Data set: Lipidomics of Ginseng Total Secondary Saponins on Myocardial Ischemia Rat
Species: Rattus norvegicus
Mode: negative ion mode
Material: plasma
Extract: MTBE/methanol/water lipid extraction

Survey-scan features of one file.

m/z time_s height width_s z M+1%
804.579 969 2.0e3 31 - -
952.836 970 1.0e4 10 1 65
831.662 970 1.4e3 8 - -
860.696 971 1.7e3 14 - -
966.853 972 1.4e4 11 1 75
1069.895 972 1.8e3 4 - -
992.869 972 1.4e3 7 - -
762.523 973 2.1e3 8 - -
1144.894 974 5.9e3 10 1 67
956.823 976 1.6e3 4 - -
855.662 977 1.5e3 16 - -
678.361 981 1.9e3 16 - -
745.485 981 1.9e3 12 - -
898.581 981 1.8e3 43 - -
951.678 981 9.9e2 8 - -
954.853 982 2.4e3 17 - -
851.566 983 1.7e3 9 - -
775.486 983 1.6e3 7 - -
418.294 983 1.4e3 24 - -
802.505 984 1.7e3 25 - -
870.549 985 2.1e3 3 - -
942.852 986 5.5e3 9 1 60
774.484 986 3.7e3 33 - -
993.871 987 1.6e3 7 - -
966.852 988 1.1e4 10 1 83
1006.884 988 2.9e3 8 1 76
983.839 989 1.0e3 5 - -
997.858 990 6.8e3 10 1 65
1048.856 990 4.0e3 8 - -
970.839 991 8.2e3 9 1 75
973.837 993 2.2e3 9 - -
555.304 993 1.0e3 9 - -
894.549 994 2.4e3 11 - -
837.570 996 1.4e3 13 - -
855.664 997 1.3e3 10 - -
930.852 998 7.0e3 13 1 60
805.410 999 1.9e3 25 - -
413.279 1001 1.5e3 16 - -
904.836 1002 2.0e3 11 - -
898.581 1002 1.8e3 19 - -
418.294 1004 1.6e3 19 - -
878.593 1005 2.3e3 9 - -
804.579 1005 2.2e3 20 - -
946.838 1006 2.2e3 5 - -
1123.941 1007 7.7e3 14 1 92
832.497 1007 1.9e3 12 - -
994.884 1008 1.0e4 11 1 69
997.857 1008 4.5e3 9 - -
1048.856 1008 3.8e3 10 - -
981.841 1008 2.6e3 9 - -
836.567 1008 2.4e3 30 1 40
941.641 1008 1.5e3 10 - -
802.506 1008 1.5e3 11 - -
830.564 1008 1.2e3 24 - -
970.839 1009 6.0e3 10 1 76
792.494 1009 1.8e3 14 - -
723.469 1010 8.7e2 9 - -
998.862 1011 2.7e3 10 - -
1097.925 1012 3.9e3 14 1 107
878.594 1018 2.3e3 12 - -
855.660 1018 1.9e3 13 - -
853.500 1018 1.0e3 7 - -
792.496 1019 2.0e3 19 - -
601.394 1020 1.7e3 14 - -
941.639 1020 1.7e3 14 - -
970.883 1023 2.7e3 9 - -
918.852 1024 2.9e3 9 1 73
994.884 1026 6.5e3 11 - -
805.478 1026 2.4e3 22 - -
971.886 1026 2.4e3 10 - -
568.363 1029 1.4e3 9 - -
804.579 1030 2.0e3 13 - -
853.504 1030 1.4e3 8 - -
555.303 1030 1.1e3 4 - -
995.887 1031 4.8e3 11 - -
713.457 1031 1.3e3 7 - -
1111.941 1032 2.1e3 9 - -
418.294 1032 1.3e3 14 - -
805.411 1034 2.3e3 15 - -
1112.945 1035 2.2e3 4 - -
602.387 1036 1.5e3 10 - -
949.857 1044 2.1e3 7 - -
885.552 1044 2.0e3 22 - -
792.495 1044 1.7e3 5 - -
418.294 1044 1.3e3 4 - -
826.534 1044 1.1e3 10 - -
932.868 1045 1.6e4 11 1 59
898.579 1045 1.5e3 16 - -
958.884 1046 4.1e3 13 1 90
922.839 1046 2.1e3 10 - -
601.394 1046 1.4e3 16 - -
610.419 1047 2.6e3 62 - -
717.477 1047 1.5e3 28 - -
505.333 1051 2.0e3 20 - -
413.279 1051 1.7e3 14 - -
967.666 1051 1.6e3 11 - -
762.512 1051 1.0e3 4 - -
816.510 1052 2.2e3 38 - -
1125.957 1055 4.3e3 13 1 76
870.549 1055 1.3e3 28 - -
